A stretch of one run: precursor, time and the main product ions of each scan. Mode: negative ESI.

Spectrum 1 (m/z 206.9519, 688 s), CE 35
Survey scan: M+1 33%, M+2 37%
74.9926 : 1.0,
119.0491 : 0.6,
132.9832 : 7.0,
148.9609 : 1.4,
188.9404 : 0.6,
206.9519 : 100.0

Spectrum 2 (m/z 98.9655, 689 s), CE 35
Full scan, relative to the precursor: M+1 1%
56.6752 : 84.4,
64.8096 : 68.1,
64.8522 : 64.6,
67.5363 : 65.3,
69.3491 : 66.9,
70.4880 : 64.3,
72.5767 : 65.2,
73.5358 : 100.0,
73.5615 : 90.3,
80.2456 : 66.9

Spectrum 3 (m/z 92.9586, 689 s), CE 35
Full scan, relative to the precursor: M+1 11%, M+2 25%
50.9708 : 3.6,
65.0133 : 21.8,
65.0384 : 6.3,
65.9973 : 9.8,
66.0337 : 3.4,
70.9079 : 3.2,
73.0103 : 22.7,
74.9895 : 8.9,
90.9701 : 7.3,
92.9586 : 100.0

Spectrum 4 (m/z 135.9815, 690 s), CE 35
65.9972 : 3.3,
75.9932 : 4.7,
76.9901 : 5.8,
96.0317 : 4.2,
109.0394 : 4.1,
118.0399 : 5.9,
133.9843 : 9.0,
135.9816 : 100.0

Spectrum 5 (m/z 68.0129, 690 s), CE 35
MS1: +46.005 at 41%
50.0024 : 42.4,
59.6150 : 1.0,
64.6109 : 1.1,
65.9973 : 3.4,
68.0129 : 100.0

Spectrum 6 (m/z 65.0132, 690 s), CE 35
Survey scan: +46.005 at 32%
64.0054 : 2.7,
64.9690 : 1.4,
64.9884 : 0.7,
65.0133 : 100.0

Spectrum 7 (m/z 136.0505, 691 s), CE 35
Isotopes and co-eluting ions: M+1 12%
54.0732 : 21.9,
61.9872 : 36.5,
66.0084 : 23.2,
75.9933 : 30.2,
76.9901 : 29.7,
96.0318 : 26.2,
109.0395 : 33.8,
118.0399 : 31.0,
133.9842 : 38.1,
136.0509 : 100.0

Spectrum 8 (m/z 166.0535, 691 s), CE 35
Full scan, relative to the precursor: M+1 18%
74.9925 : 2.5,
79.9561 : 44.9,
80.9640 : 5.2,
82.0395 : 1.2,
94.9797 : 2.0,
122.0318 : 4.3,
124.0505 : 1.8,
150.0081 : 1.5,
154.9678 : 8.3,
166.0536 : 100.0

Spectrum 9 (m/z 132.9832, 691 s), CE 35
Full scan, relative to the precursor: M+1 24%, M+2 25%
65.0133 : 0.7,
74.9926 : 8.1,
91.0291 : 0.8,
93.0001 : 1.2,
106.0400 : 0.7,
132.9833 : 100.0

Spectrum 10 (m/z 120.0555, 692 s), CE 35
52.9691 : 2.1,
61.9871 : 24.2,
63.9068 : 3.3,
63.9183 : 2.0,
63.9320 : 2.9,
65.0131 : 2.5,
65.9974 : 2.7,
79.0288 : 4.7,
79.9561 : 3.2,
120.0556 : 100.0

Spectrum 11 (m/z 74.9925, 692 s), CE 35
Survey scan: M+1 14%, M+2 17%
74.9926 : 100.0

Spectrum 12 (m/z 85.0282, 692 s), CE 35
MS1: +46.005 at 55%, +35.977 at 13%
68.9551 : 16.6,
85.0283 : 100.0

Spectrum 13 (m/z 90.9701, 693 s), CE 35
50.0024 : 3.8,
58.0818 : 0.7,
59.9660 : 1.0,
64.0178 : 0.9,
74.9895 : 8.2,
90.9701 : 100.0

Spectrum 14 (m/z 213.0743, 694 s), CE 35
63.9612 : 9.7,
64.9690 : 21.0,
92.0493 : 3.1,
93.0527 : 3.3,
136.0427 : 2.5,
141.0005 : 3.9,
142.0042 : 4.8,
147.0999 : 7.4,
149.1155 : 11.9,
213.0780 : 100.0

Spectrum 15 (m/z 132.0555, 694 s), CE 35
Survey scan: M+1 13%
58.0286 : 5.5,
65.0133 : 13.2,
67.0290 : 67.5,
73.0607 : 5.1,
74.9926 : 60.9,
81.0446 : 20.3,
91.0289 : 100.0,
93.0003 : 6.5,
105.0447 : 28.7,
132.0557 : 74.6

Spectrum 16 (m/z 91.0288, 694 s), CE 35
50.0024 : 22.7,
59.9661 : 3.9,
74.9896 : 57.5,
91.0289 : 100.0

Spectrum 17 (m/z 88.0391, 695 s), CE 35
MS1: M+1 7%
52.4809 : 1.9,
57.6291 : 2.1,
61.3224 : 2.0,
66.7963 : 2.4,
71.2417 : 2.2,
72.4660 : 2.2,
88.0392 : 100.0

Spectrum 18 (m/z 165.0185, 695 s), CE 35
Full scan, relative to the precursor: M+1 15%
75.0076 : 13.5,
79.9561 : 5.8,
82.0399 : 11.1,
90.9701 : 14.7,
94.9797 : 2.4,
121.0284 : 100.0,
149.0086 : 14.9,
152.9694 : 1.9,
153.9714 : 9.1,
165.0190 : 15.2

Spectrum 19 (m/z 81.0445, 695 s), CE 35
64.0181 : 6.0,
65.0133 : 21.3,
81.0446 : 100.0

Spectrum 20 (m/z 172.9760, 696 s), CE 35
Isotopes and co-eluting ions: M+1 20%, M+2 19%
65.0133 : 3.4,
74.9926 : 41.1,
90.9701 : 7.8,
111.0803 : 4.1,
129.0547 : 8.6,
132.0558 : 9.6,
132.9833 : 88.4,
146.0349 : 6.0,
154.9465 : 100.0,
172.9760 : 77.2

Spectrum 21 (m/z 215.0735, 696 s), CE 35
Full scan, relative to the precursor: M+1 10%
65.9570 : 9.6,
66.9649 : 22.3,
93.0527 : 4.0,
142.9963 : 3.3,
143.9998 : 4.5,
144.0081 : 6.7,
147.0999 : 7.3,
148.9609 : 7.3,
149.1155 : 12.6,
215.0737 : 100.0

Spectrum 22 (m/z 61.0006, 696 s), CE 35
60.9919 : 100.0

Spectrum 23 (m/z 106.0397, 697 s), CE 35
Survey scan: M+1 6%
59.9953 : 1.4,
64.0181 : 11.2,
65.0133 : 15.2,
79.0289 : 0.6,
106.0399 : 100.0

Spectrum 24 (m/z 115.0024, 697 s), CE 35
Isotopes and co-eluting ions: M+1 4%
71.0126 : 100.0,
71.0490 : 4.0,
73.0394 : 2.9,
74.9925 : 12.2,
97.0284 : 1.5,
97.9301 : 1.7,
101.0050 : 1.6,
115.0023 : 8.2

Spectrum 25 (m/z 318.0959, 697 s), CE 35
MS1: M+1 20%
78.9578 : 35.8,
124.9996 : 27.6,
171.0055 : 100.0,
197.0216 : 22.1,
217.7479 : 32.8,
239.9594 : 29.2,
252.9495 : 38.1,
265.9436 : 95.0,
291.9222 : 36.6,
309.9543 : 51.8

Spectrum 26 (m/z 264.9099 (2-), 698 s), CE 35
216.9367 : 66.8,
225.4426 : 37.5,
225.9415 : 100.0,
226.4417 : 45.5,
238.4323 : 42.9,
238.9314 : 80.6,
239.4320 : 45.7,
251.9206 : 78.0,
290.9221 : 94.6,
308.9322 : 48.9

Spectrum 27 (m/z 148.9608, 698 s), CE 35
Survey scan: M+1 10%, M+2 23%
70.0953 : 0.7,
74.9926 : 56.6,
75.9934 : 2.2,
76.9966 : 0.7,
79.9789 : 0.8,
80.0129 : 0.7,
90.9322 : 1.2,
90.9700 : 1.0,
106.0398 : 1.2,
148.9609 : 100.0

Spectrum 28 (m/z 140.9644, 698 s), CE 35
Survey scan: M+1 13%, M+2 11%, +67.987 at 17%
63.9612 : 6.5,
74.9926 : 100.0,
75.9935 : 1.4,
93.0333 : 1.0,
140.9649 : 1.6

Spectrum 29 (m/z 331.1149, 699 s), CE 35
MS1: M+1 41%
75.0076 : 68.1,
153.1024 : 43.5,
211.1085 : 38.1,
225.1241 : 32.2,
239.1035 : 33.7,
243.1349 : 50.6,
252.9500 : 50.5,
269.1145 : 44.0,
304.9092 : 57.7,
322.9335 : 100.0

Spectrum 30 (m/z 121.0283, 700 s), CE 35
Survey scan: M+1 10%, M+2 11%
61.9872 : 9.5,
65.9973 : 19.3,
76.0383 : 9.3,
93.0333 : 43.5,
94.9918 : 13.0,
100.9839 : 8.0,
108.8433 : 8.6,
121.0284 : 100.0

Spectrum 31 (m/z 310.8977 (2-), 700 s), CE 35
236.9440 : 62.6,
237.4446 : 29.9,
249.9333 : 100.0,
250.4341 : 55.0,
262.9239 : 19.3,
271.9288 : 87.6,
272.4290 : 32.1,
284.9190 : 47.4,
285.4192 : 32.8,
293.9236 : 29.6

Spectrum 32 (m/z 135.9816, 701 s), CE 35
63.9612 : 3.5,
75.9935 : 4.4,
76.9901 : 6.9,
77.9643 : 4.7,
80.0442 : 3.3,
96.0314 : 4.9,
109.0395 : 4.8,
118.0400 : 5.4,
133.9841 : 3.5,
135.9817 : 100.0

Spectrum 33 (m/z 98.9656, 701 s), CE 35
69.9065 : 70.5,
69.9400 : 100.0

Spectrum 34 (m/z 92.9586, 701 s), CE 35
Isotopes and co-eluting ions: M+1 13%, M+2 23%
65.0133 : 35.8,
65.0385 : 10.8,
65.9973 : 13.9,
66.0166 : 6.4,
73.0102 : 35.8,
74.9895 : 8.4,
75.8942 : 5.4,
75.9095 : 5.4,
90.9701 : 17.0,
92.9586 : 100.0

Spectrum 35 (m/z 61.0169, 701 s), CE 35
60.9919 : 100.0

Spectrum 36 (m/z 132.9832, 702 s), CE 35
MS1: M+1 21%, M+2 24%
65.0134 : 0.6,
74.9926 : 8.3,
93.0001 : 1.1,
114.9731 : 0.6,
132.9833 : 100.0

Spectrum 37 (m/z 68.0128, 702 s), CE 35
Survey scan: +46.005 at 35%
50.0024 : 40.3,
65.9973 : 2.5,
68.0129 : 100.0

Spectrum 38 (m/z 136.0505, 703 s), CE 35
59.0556 : 32.1,
63.9611 : 44.7,
68.0170 : 33.0,
76.9901 : 36.4,
77.9643 : 35.9,
106.0399 : 72.5,
109.0395 : 54.0,
118.0398 : 61.0,
133.9842 : 55.1,
136.0505 : 100.0

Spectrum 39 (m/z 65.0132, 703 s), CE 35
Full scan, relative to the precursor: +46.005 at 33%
64.0055 : 1.7,
64.9691 : 1.5,
65.0133 : 100.0

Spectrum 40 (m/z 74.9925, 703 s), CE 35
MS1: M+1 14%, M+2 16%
74.9926 : 100.0

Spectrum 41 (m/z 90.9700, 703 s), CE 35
50.0024 : 5.1,
59.0125 : 0.7,
59.9661 : 1.0,
60.0236 : 0.7,
64.0181 : 0.7,
70.0751 : 0.7,
74.9896 : 8.6,
90.9701 : 100.0

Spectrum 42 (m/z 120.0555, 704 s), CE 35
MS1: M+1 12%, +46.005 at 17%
61.9871 : 21.8,
65.0133 : 2.4,
79.9560 : 2.7,
120.0556 : 100.0

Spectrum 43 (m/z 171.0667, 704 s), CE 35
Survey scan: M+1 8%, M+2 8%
65.0133 : 40.6,
78.9578 : 65.1,
81.0444 : 9.1,
89.0134 : 21.2,
105.0445 : 31.0,
127.0754 : 26.0,
129.0448 : 9.0,
130.0402 : 22.6,
144.0557 : 48.1,
171.0668 : 100.0

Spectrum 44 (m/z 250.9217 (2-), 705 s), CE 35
215.9368 : 35.4,
224.9420 : 100.0,
224.9537 : 23.0,
225.4425 : 25.0,
232.9523 : 21.6,
237.9313 : 50.1,
238.4327 : 19.5,
250.9212 : 22.1,
268.9286 : 35.6,
276.9426 : 76.6

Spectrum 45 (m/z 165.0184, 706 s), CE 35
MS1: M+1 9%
79.9561 : 1.6,
82.0398 : 4.5,
90.9701 : 6.6,
121.0283 : 100.0,
149.0085 : 4.2,
165.0186 : 10.2

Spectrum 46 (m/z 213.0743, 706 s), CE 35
63.9612 : 9.9,
64.9690 : 20.5,
92.0493 : 2.8,
93.0527 : 3.7,
141.0005 : 3.2,
142.0041 : 4.5,
147.0998 : 7.6,
149.1155 : 11.2,
157.0151 : 2.4,
213.0780 : 100.0

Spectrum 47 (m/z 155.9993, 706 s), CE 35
61.9694 : 1.8,
74.9926 : 1.2,
78.9721 : 9.5,
79.9799 : 9.7,
90.9702 : 2.2,
92.0493 : 100.0,
93.0334 : 1.5,
93.0527 : 1.3,
93.9593 : 1.1,
132.9833 : 19.6

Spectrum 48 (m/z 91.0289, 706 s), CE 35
50.0024 : 19.7,
64.0180 : 4.3,
72.9653 : 3.0,
72.9677 : 2.4,
73.0047 : 2.6,
74.9895 : 34.1,
91.0289 : 100.0

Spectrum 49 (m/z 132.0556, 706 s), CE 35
64.0181 : 8.6,
65.0134 : 20.8,
67.0290 : 58.3,
74.9925 : 58.1,
77.0132 : 4.7,
81.0446 : 22.5,
91.0290 : 100.0,
93.0002 : 7.6,
105.0446 : 31.8,
132.0557 : 94.2

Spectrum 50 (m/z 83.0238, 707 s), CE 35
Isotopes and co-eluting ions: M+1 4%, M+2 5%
65.0133 : 1.2,
66.9580 : 3.1,
81.0336 : 0.6,
83.0238 : 100.0

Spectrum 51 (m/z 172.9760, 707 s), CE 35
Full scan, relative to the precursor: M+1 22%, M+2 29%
59.0126 : 3.7,
74.9925 : 47.4,
90.9701 : 7.4,
111.0439 : 3.6,
129.0545 : 13.6,
132.0556 : 5.6,
132.9832 : 100.0,
146.0351 : 3.0,
154.9464 : 50.4,
172.9760 : 81.2

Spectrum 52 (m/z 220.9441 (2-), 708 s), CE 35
74.9926 : 82.7,
194.9578 : 55.7,
195.4592 : 33.3,
207.9472 : 100.0,
208.4477 : 61.8,
216.9542 : 34.6,
217.4544 : 30.4,
220.9448 : 61.4,
233.9341 : 27.6,
234.4351 : 24.4

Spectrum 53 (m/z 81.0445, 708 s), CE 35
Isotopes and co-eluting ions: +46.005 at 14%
64.0180 : 7.0,
65.0133 : 18.1,
81.0446 : 100.0

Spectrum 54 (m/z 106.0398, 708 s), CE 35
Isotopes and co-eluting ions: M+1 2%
59.9953 : 2.3,
64.0180 : 11.3,
65.0133 : 15.5,
79.0289 : 0.9,
103.9189 : 0.9,
106.0398 : 100.0

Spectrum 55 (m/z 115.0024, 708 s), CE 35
59.0126 : 2.1,
64.0924 : 2.0,
70.1001 : 2.1,
71.0126 : 100.0,
71.0491 : 6.5,
73.0395 : 4.9,
74.9926 : 18.1,
76.0217 : 2.3,
86.9051 : 1.7,
115.0026 : 6.3

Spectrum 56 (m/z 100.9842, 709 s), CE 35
56.8998 : 7.2,
56.9945 : 11.6,
58.0286 : 17.8,
74.9926 : 100.0,
78.9577 : 8.0

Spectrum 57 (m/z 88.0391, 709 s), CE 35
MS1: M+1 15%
55.2441 : 8.5,
62.8090 : 8.9,
64.1610 : 9.1,
71.6732 : 7.7,
72.6398 : 8.1,
72.7392 : 9.2,
74.7946 : 8.2,
85.5600 : 9.5,
88.0392 : 100.0

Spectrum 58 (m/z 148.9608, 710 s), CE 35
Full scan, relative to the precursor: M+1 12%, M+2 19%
50.0810 : 0.6,
65.0529 : 0.8,
70.0990 : 0.6,
74.9926 : 57.3,
75.9932 : 1.4,
90.9323 : 1.9,
90.9701 : 1.4,
106.0398 : 0.9,
148.9609 : 100.0

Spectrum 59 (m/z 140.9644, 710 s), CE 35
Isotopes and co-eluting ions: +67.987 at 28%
63.9612 : 5.8,
64.0561 : 1.1,
74.9926 : 100.0,
140.9645 : 1.1

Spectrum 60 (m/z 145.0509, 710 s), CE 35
74.0235 : 18.8,
83.0489 : 17.7,
84.0441 : 18.7,
101.0596 : 30.6,
101.0708 : 20.1,
109.0395 : 35.2,
118.0399 : 100.0,
127.0501 : 83.6,
128.0342 : 40.0,
145.0508 : 45.0

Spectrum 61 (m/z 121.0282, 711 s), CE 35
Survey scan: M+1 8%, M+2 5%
61.9871 : 8.6,
65.0133 : 7.8,
65.9973 : 15.7,
87.9066 : 7.6,
93.0332 : 50.4,
121.0283 : 100.0

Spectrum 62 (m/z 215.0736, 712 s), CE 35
65.9570 : 10.2,
66.9648 : 19.4,
93.0527 : 3.6,
142.9964 : 3.8,
143.9998 : 4.6,
144.0081 : 5.5,
147.0998 : 8.7,
148.9610 : 8.1,
149.1155 : 12.9,
215.0736 : 100.0

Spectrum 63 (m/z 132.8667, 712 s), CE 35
74.9926 : 63.6,
93.0000 : 10.3,
106.0398 : 4.4,
132.8668 : 100.0

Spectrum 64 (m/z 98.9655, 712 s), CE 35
60.9919 : 97.2,
72.9540 : 100.0

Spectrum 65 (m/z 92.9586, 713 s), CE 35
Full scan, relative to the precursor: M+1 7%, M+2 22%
65.0133 : 61.9,
65.0383 : 13.8,
65.9973 : 25.2,
66.0084 : 8.2,
66.0166 : 7.2,
66.0338 : 9.8,
73.0102 : 55.2,
74.9895 : 19.6,
90.9700 : 10.9,
92.9587 : 100.0

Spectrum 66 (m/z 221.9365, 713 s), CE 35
60.9919 : 16.1,
74.9927 : 82.0,
76.9903 : 19.8,
191.9734 : 27.8,
195.9475 : 23.2,
195.9579 : 93.7,
204.9630 : 36.6,
208.9367 : 31.9,
208.9480 : 100.0,
217.9528 : 68.1

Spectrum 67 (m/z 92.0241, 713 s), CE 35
50.0024 : 8.1,
57.0608 : 2.9,
65.0133 : 100.0,
72.0004 : 2.9,
75.8905 : 3.4,
75.9890 : 3.8,
92.0242 : 84.3

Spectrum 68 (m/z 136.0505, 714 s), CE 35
61.9870 : 34.1,
63.9610 : 33.9,
64.0179 : 28.7,
67.0289 : 40.2,
76.9901 : 35.7,
94.0403 : 30.5,
96.0316 : 45.6,
118.0401 : 30.0,
133.9842 : 42.8,
136.0506 : 100.0

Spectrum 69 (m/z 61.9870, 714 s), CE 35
61.9871 : 100.0,
61.9951 : 14.9

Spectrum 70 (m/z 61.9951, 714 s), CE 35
61.9871 : 100.0,
61.9951 : 15.2

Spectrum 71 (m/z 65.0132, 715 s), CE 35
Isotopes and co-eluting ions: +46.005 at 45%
64.0055 : 1.7,
64.9690 : 1.7,
65.0133 : 100.0

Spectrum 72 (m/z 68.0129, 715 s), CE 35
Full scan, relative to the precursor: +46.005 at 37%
50.0024 : 36.9,
62.3571 : 1.1,
65.9973 : 4.0,
68.0130 : 100.0

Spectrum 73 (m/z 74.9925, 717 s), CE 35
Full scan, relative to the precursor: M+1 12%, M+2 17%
74.9926 : 100.0

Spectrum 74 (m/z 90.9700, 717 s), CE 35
50.0024 : 3.9,
59.9661 : 0.7,
69.9212 : 0.7,
74.9873 : 1.0,
74.9895 : 7.6,
90.9701 : 100.0

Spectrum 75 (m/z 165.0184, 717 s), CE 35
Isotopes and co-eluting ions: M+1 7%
79.9561 : 1.5,
82.0398 : 6.6,
90.9701 : 6.9,
121.0283 : 100.0,
149.0084 : 5.9,
165.0187 : 11.6

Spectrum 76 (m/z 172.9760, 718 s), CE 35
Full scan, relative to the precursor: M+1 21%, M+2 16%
65.0133 : 4.7,
74.9926 : 44.7,
90.9701 : 8.6,
91.0289 : 4.2,
129.0546 : 14.8,
132.0557 : 8.6,
132.9833 : 100.0,
146.0350 : 5.7,
154.9465 : 35.0,
172.9760 : 84.3

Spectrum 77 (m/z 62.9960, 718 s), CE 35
62.9961 : 100.0

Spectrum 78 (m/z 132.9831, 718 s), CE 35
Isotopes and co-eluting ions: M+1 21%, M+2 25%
65.0132 : 0.5,
74.9925 : 8.3,
91.0288 : 0.6,
93.0001 : 1.4,
132.9832 : 100.0

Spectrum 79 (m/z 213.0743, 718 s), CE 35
63.9612 : 9.9,
64.9690 : 21.8,
92.0493 : 3.2,
93.0527 : 3.4,
136.0427 : 2.3,
141.0005 : 3.9,
142.0041 : 5.3,
147.0998 : 7.4,
149.1155 : 12.2,
213.0780 : 100.0

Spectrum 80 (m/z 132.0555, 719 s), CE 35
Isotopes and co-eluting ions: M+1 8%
64.0181 : 7.6,
65.0133 : 13.4,
67.0289 : 70.2,
74.9926 : 43.8,
77.0132 : 5.6,
81.0445 : 21.8,
91.0289 : 100.0,
93.0002 : 9.8,
105.0446 : 31.7,
132.0557 : 94.8

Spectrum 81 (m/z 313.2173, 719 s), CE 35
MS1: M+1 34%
225.9523 : 38.4,
238.9420 : 79.4,
247.9476 : 58.1,
251.9314 : 100.0,
260.9380 : 37.6,
264.9218 : 32.3,
273.9274 : 87.2,
286.9169 : 68.7,
295.9228 : 27.8,
299.8924 : 25.2

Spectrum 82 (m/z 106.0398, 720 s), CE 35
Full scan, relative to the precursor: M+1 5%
59.9952 : 1.3,
64.0181 : 12.1,
65.0133 : 15.0,
79.0288 : 0.6,
106.0399 : 100.0

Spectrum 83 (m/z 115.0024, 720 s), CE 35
62.0533 : 3.9,
63.9188 : 5.6,
71.0126 : 100.0,
71.0490 : 12.1,
73.0395 : 13.0,
74.9926 : 37.1,
89.8730 : 4.5,
97.0281 : 4.4,
115.0023 : 9.4

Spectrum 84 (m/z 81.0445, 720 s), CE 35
64.0180 : 5.5,
65.0133 : 15.9,
81.0446 : 100.0

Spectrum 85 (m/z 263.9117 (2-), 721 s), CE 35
202.9472 : 29.2,
215.9370 : 45.3,
218.9185 : 24.8,
224.9426 : 86.5,
228.9271 : 30.7,
237.9323 : 100.0,
238.4322 : 32.5,
250.9218 : 79.4,
251.4225 : 32.8,
259.9265 : 26.7

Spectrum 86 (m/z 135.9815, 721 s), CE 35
64.9691 : 4.5,
75.9932 : 6.3,
76.9902 : 5.9,
81.0446 : 5.1,
96.0317 : 4.7,
106.0398 : 5.1,
109.0394 : 4.7,
118.0400 : 9.3,
133.9842 : 7.5,
135.9817 : 100.0

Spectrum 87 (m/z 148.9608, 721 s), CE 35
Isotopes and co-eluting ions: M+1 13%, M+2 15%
65.9973 : 0.7,
74.9926 : 59.5,
75.9934 : 1.2,
90.9323 : 1.5,
90.9700 : 1.2,
106.0396 : 1.5,
126.9878 : 0.7,
148.9609 : 100.0

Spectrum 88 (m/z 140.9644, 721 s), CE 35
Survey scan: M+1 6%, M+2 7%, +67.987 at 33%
63.9612 : 5.0,
74.9926 : 100.0,
93.0333 : 1.2,
95.9824 : 1.0,
99.0550 : 1.4,
127.0943 : 1.1,
140.9645 : 2.1

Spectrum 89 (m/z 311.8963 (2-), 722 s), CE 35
237.4446 : 39.9,
237.9430 : 73.8,
250.4340 : 72.9,
250.9327 : 100.0,
251.4334 : 31.5,
259.9393 : 32.6,
272.4291 : 34.0,
272.9285 : 92.4,
285.4198 : 23.2,
285.9172 : 69.1

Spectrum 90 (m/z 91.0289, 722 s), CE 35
50.0024 : 22.0,
59.9660 : 4.1,
64.0181 : 4.7,
74.9895 : 46.2,
91.0289 : 100.0

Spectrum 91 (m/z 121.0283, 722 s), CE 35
65.0133 : 11.1,
65.9973 : 18.6,
73.0686 : 9.4,
93.0334 : 39.9,
94.0289 : 6.2,
94.9919 : 15.0,
108.8702 : 7.5,
111.8989 : 7.2,
121.0283 : 100.0

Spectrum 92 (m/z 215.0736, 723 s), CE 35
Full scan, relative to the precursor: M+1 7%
65.9570 : 10.8,
66.9648 : 22.0,
93.0526 : 4.1,
142.9964 : 3.4,
143.9997 : 5.4,
144.0080 : 5.0,
147.0997 : 9.1,
148.9608 : 8.6,
149.1154 : 12.9,
215.0735 : 100.0

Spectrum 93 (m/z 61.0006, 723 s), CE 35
60.9919 : 100.0

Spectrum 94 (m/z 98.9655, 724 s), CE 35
72.8995 : 83.2,
95.0408 : 100.0

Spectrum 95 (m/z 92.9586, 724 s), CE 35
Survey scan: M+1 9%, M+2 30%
63.9425 : 7.8,
65.0133 : 46.1,
65.0385 : 16.1,
65.9973 : 22.9,
66.0165 : 10.8,
71.0186 : 7.0,
73.0102 : 58.6,
74.9894 : 19.9,
90.9700 : 35.0,
92.9586 : 100.0

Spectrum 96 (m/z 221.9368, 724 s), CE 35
74.9925 : 94.5,
75.9933 : 18.4,
76.9901 : 14.1,
182.9574 : 23.4,
182.9674 : 21.5,
191.9737 : 39.6,
195.9569 : 88.0,
204.9628 : 49.0,
208.9461 : 100.0,
217.9521 : 73.1

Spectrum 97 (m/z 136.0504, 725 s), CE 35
60.9428 : 19.1,
63.9611 : 28.8,
66.9577 : 22.6,
75.9934 : 19.8,
76.9901 : 34.3,
96.0317 : 45.1,
98.9760 : 20.2,
118.0400 : 41.6,
133.9840 : 22.9,
136.0505 : 100.0

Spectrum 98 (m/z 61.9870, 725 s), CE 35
61.9871 : 100.0,
61.9951 : 16.1

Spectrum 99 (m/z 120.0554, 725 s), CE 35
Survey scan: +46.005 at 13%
60.0863 : 1.4,
61.9872 : 6.7,
62.9805 : 1.7,
65.0132 : 3.3,
79.0289 : 4.8,
83.0228 : 1.4,
92.0242 : 1.6,
105.0320 : 1.5,
116.9482 : 1.6,
120.0556 : 100.0

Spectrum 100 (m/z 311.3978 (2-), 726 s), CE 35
237.4443 : 66.4,
237.9432 : 70.8,
249.9332 : 71.2,
250.4339 : 100.0,
250.9330 : 72.7,
263.4240 : 40.2,
271.9283 : 41.3,
272.4294 : 50.0,
272.9288 : 51.4,
285.4185 : 40.7

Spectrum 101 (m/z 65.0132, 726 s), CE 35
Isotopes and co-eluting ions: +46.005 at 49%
64.0054 : 1.8,
64.9691 : 1.6,
65.0133 : 100.0

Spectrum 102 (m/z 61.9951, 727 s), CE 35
61.9871 : 100.0,
61.9951 : 16.5

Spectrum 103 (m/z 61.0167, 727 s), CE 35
60.9918 : 100.0

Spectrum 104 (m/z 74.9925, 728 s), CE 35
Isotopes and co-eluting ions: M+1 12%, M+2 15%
74.9926 : 100.0

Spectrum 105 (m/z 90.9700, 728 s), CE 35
50.0024 : 4.2,
74.9895 : 9.8,
84.0911 : 0.7,
90.9701 : 100.0

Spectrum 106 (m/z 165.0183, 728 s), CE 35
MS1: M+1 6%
79.9561 : 2.5,
82.0398 : 7.7,
90.9701 : 9.3,
121.0284 : 100.0,
123.0669 : 1.0,
124.0062 : 1.3,
149.0085 : 8.3,
165.0187 : 12.3

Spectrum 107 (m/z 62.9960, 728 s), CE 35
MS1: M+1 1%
62.9961 : 100.0

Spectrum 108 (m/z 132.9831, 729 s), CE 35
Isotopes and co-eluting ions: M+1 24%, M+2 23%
74.9926 : 8.7,
93.0002 : 1.8,
132.9833 : 100.0

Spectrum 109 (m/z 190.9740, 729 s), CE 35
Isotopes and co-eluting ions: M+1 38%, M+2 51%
74.9925 : 0.5,
90.9703 : 0.7,
132.9832 : 2.3,
150.9582 : 0.7,
164.9386 : 2.1,
190.9742 : 100.0

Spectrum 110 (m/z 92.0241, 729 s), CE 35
50.0024 : 9.7,
51.0057 : 2.2,
51.8943 : 1.6,
65.0133 : 100.0,
92.0241 : 66.7

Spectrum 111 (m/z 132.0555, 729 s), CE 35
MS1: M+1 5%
50.0024 : 5.1,
65.0132 : 15.5,
67.0289 : 77.9,
69.9750 : 4.4,
74.9925 : 66.2,
77.0133 : 6.0,
81.0446 : 17.6,
91.0289 : 96.5,
105.0446 : 37.7,
132.0556 : 100.0

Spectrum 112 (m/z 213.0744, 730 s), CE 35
63.9612 : 9.0,
64.9690 : 20.2,
92.0493 : 3.2,
93.0527 : 3.4,
136.0428 : 2.5,
141.0006 : 3.1,
142.0041 : 4.7,
147.0999 : 6.5,
149.1155 : 11.1,
213.0780 : 100.0

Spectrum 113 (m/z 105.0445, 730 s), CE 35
61.8888 : 2.3,
64.0180 : 24.1,
65.0133 : 5.0,
67.8879 : 2.4,
105.0446 : 100.0

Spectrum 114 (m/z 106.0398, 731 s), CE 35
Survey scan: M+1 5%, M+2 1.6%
59.9953 : 1.6,
64.0180 : 11.2,
65.0133 : 16.1,
69.8783 : 0.5,
72.9506 : 0.6,
79.0289 : 0.9,
103.9188 : 1.0,
106.0398 : 100.0

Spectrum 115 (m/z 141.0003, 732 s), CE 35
63.9612 : 7.1,
74.9926 : 100.0,
75.9933 : 3.5,
141.0003 : 4.2

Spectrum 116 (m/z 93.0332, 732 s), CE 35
53.0366 : 0.7,
63.9239 : 0.7,
65.0133 : 5.1,
65.0385 : 2.1,
65.9973 : 2.3,
70.9971 : 0.8,
73.0103 : 6.5,
74.9896 : 2.8,
90.9702 : 2.9,
93.0334 : 100.0

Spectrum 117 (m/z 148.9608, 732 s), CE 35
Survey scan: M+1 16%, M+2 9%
65.9973 : 0.7,
69.9093 : 0.7,
74.9925 : 59.3,
75.9934 : 1.9,
90.9324 : 1.1,
90.9701 : 1.0,
105.0648 : 1.5,
106.0397 : 0.8,
131.0441 : 0.9,
148.9608 : 100.0

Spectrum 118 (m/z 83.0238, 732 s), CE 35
65.0134 : 0.8,
66.9580 : 3.1,
67.9696 : 0.6,
68.0004 : 0.9,
81.0334 : 1.4,
83.0238 : 100.0

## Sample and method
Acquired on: Q Exactive
Run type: pooled QC
Method: HILIC negative mode DDA
Run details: material: Marine particulate matter; chromatography: HILIC; SeQuant ZIC- pHILIC (150 x 2.1mm,5um)
Dataset: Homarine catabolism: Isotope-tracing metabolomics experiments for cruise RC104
